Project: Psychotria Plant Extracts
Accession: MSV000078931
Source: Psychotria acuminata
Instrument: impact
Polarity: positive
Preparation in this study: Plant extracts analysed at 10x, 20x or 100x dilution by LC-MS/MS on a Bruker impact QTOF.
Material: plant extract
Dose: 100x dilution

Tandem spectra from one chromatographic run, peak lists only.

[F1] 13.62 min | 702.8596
x: [129.982, 130.150, 130.971, 137.053, 140.958, 141.987, 145.944, 158.963, 171.021, 180.961, 226.951, 226.984, 227.951, 228.951, 252.868, 500.382, 542.861, 569.416, 622.385, 635.483, 669.502, 670.357, 670.979, 682.428, 698.986, 699.894, 699.979, 700.905]
RelativeIntensity: [149, 129, 105, 121, 129, 124, 138, 685, 127, 116, 999, 116, 113, 113, 124, 113, 110, 135, 127, 146, 113, 105, 151, 124, 113, 105, 113, 132]

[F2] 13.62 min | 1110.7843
x: [158.960, 166.894, 198.981, 214.160, 226.951, 227.951, 236.234, 265.959, 315.951, 340.238, 362.926, 430.916, 469.905, 498.893, 498.916, 499.930, 542.922, 565.145, 566.895, 567.888, 595.881, 634.859, 634.892, 702.842, 702.885, 713.220, 773.966, 1009.112]
RelativeIntensity: [288, 111, 106, 114, 999, 217, 106, 106, 106, 119, 414, 298, 106, 172, 174, 111, 108, 146, 134, 129, 108, 194, 121, 126, 154, 111, 116, 111]

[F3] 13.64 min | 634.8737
x: [124.120, 129.991, 146.086, 148.092, 156.985, 158.962, 159.966, 182.119, 225.243, 226.952, 227.946, 256.974, 283.265, 292.070, 303.978, 311.292, 312.300, 313.243, 456.945, 457.847, 479.332, 501.291, 590.394, 590.713, 598.308, 598.405, 632.391, 632.446]
RelativeIntensity: [119, 88, 103, 99, 103, 514, 90, 99, 78, 999, 78, 107, 152, 88, 80, 138, 111, 74, 97, 86, 125, 80, 123, 99, 111, 101, 90, 111]

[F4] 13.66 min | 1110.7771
x: [158.848, 158.966, 197.975, 200.949, 226.950, 270.916, 277.912, 292.965, 294.947, 337.234, 362.926, 364.933, 401.943, 430.868, 430.913, 476.195, 480.251, 498.898, 500.921, 564.071, 566.884, 605.897, 660.806, 723.093, 906.827, 907.846, 917.774, 1109.231]
RelativeIntensity: [145, 169, 137, 129, 999, 148, 115, 137, 183, 115, 430, 107, 110, 134, 309, 115, 134, 204, 105, 115, 172, 105, 118, 107, 107, 121, 102, 129]

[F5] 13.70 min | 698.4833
x: [158.964, 165.888, 181.076, 226.951, 258.949, 294.938, 311.294, 362.923, 457.293, 535.361, 559.504, 632.584, 649.720, 653.856, 658.766, 667.350, 669.470, 672.750, 673.741, 677.772, 677.844, 682.537, 698.485]
RelativeIntensity: [394, 80, 89, 572, 105, 100, 87, 191, 78, 76, 82, 67, 96, 93, 78, 80, 80, 145, 78, 111, 85, 65, 999]

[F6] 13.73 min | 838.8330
x: [129.987, 158.962, 180.070, 187.038, 189.197, 213.965, 216.930, 218.145, 219.060, 221.163, 226.867, 226.950, 227.954, 243.928, 263.905, 309.342, 323.034, 340.348, 362.926, 363.911, 363.945, 430.911, 465.222, 469.926, 501.999, 636.285, 675.996, 685.978]
RelativeIntensity: [72, 269, 72, 74, 64, 81, 111, 63, 64, 60, 64, 999, 60, 79, 72, 93, 79, 79, 279, 64, 68, 92, 66, 85, 61, 105, 77, 82]

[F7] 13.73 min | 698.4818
x: [157.020, 158.964, 173.804, 216.936, 226.953, 227.221, 253.977, 266.797, 294.930, 312.289, 313.299, 317.928, 352.875, 362.919, 393.323, 425.325, 430.914, 438.333, 450.285, 456.349, 588.461, 595.385, 662.465, 664.916, 667.443, 695.740, 696.480, 698.488]
RelativeIntensity: [69, 377, 50, 69, 372, 80, 55, 58, 79, 69, 55, 54, 55, 99, 54, 65, 61, 77, 68, 55, 54, 65, 52, 101, 71, 80, 58, 999]

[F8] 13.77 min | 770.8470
x: [99.035, 129.982, 130.966, 134.999, 138.818, 143.109, 158.961, 196.806, 203.042, 217.848, 226.950, 227.953, 265.954, 267.090, 290.717, 294.936, 359.305, 361.232, 362.920, 425.136, 430.931, 499.300, 514.337, 551.408, 612.331, 698.972, 733.954, 734.979]
RelativeIntensity: [84, 72, 64, 72, 81, 81, 453, 66, 97, 74, 999, 130, 100, 68, 89, 74, 63, 69, 226, 63, 66, 72, 76, 77, 89, 85, 85, 68]

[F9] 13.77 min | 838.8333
x: [107.968, 124.098, 131.991, 158.964, 159.969, 182.103, 213.008, 226.951, 227.953, 230.923, 233.073, 294.940, 298.922, 353.093, 362.926, 364.222, 430.906, 537.938, 544.141, 574.423, 628.148, 647.464, 657.541, 666.441, 687.360, 770.864, 775.046, 836.878]
RelativeIntensity: [67, 78, 81, 570, 83, 76, 71, 999, 71, 99, 69, 165, 94, 71, 475, 94, 106, 67, 67, 74, 71, 89, 71, 94, 78, 85, 73, 76]

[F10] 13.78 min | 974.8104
x: [107.991, 158.960, 160.962, 209.073, 226.951, 227.951, 243.947, 265.958, 293.752, 294.940, 295.789, 295.943, 296.991, 297.915, 297.969, 333.414, 362.803, 362.926, 392.936, 429.065, 430.908, 430.996, 498.894, 507.225, 566.888, 736.701, 736.820, 970.646]
RelativeIntensity: [87, 293, 95, 91, 999, 77, 87, 142, 95, 93, 87, 89, 81, 83, 75, 87, 81, 372, 95, 85, 348, 87, 140, 81, 160, 77, 79, 85]

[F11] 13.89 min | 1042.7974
x: [154.031, 158.961, 178.980, 200.954, 220.758, 226.952, 227.948, 270.975, 294.938, 298.912, 330.257, 362.928, 402.934, 413.797, 430.909, 431.912, 469.314, 498.898, 498.976, 566.887, 567.001, 572.841, 573.174, 606.152, 702.872, 841.803, 867.573, 941.611]
RelativeIntensity: [86, 173, 101, 89, 99, 999, 150, 84, 105, 112, 89, 261, 89, 122, 285, 84, 89, 150, 95, 137, 82, 97, 89, 101, 91, 82, 89, 84]

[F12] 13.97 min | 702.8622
x: [136.062, 155.932, 158.964, 159.961, 175.949, 180.030, 198.959, 210.977, 216.002, 222.963, 226.882, 226.950, 227.953, 228.956, 267.044, 272.326, 294.936, 312.979, 362.920, 406.898, 419.203, 430.907, 431.348, 447.064, 473.371, 532.464, 698.995, 699.990]
RelativeIntensity: [87, 79, 401, 55, 61, 57, 53, 57, 64, 53, 54, 999, 160, 89, 60, 58, 54, 72, 144, 69, 55, 69, 53, 53, 57, 65, 173, 86]

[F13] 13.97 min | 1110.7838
x: [151.973, 158.963, 219.954, 226.949, 294.939, 329.237, 359.841, 362.924, 363.942, 364.124, 401.941, 430.915, 431.914, 438.946, 485.350, 489.881, 498.905, 498.976, 499.910, 556.847, 566.886, 567.878, 570.965, 573.146, 702.866, 741.924, 770.863, 983.050]
RelativeIntensity: [121, 284, 118, 999, 281, 126, 141, 338, 138, 128, 133, 572, 118, 104, 106, 121, 197, 106, 136, 185, 200, 173, 109, 104, 207, 104, 111, 121]

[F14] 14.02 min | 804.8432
x: [129.984, 158.963, 197.971, 198.986, 226.949, 227.948, 227.971, 265.884, 266.956, 301.224, 320.256, 326.073, 352.897, 362.920, 430.910, 464.826, 465.222, 470.927, 474.882, 498.884, 580.337, 591.451, 618.526, 723.412, 737.494, 740.524, 781.129, 802.528]
RelativeIntensity: [131, 323, 85, 136, 999, 125, 107, 123, 104, 80, 80, 99, 102, 312, 110, 155, 96, 99, 83, 168, 104, 96, 134, 85, 88, 107, 131, 91]
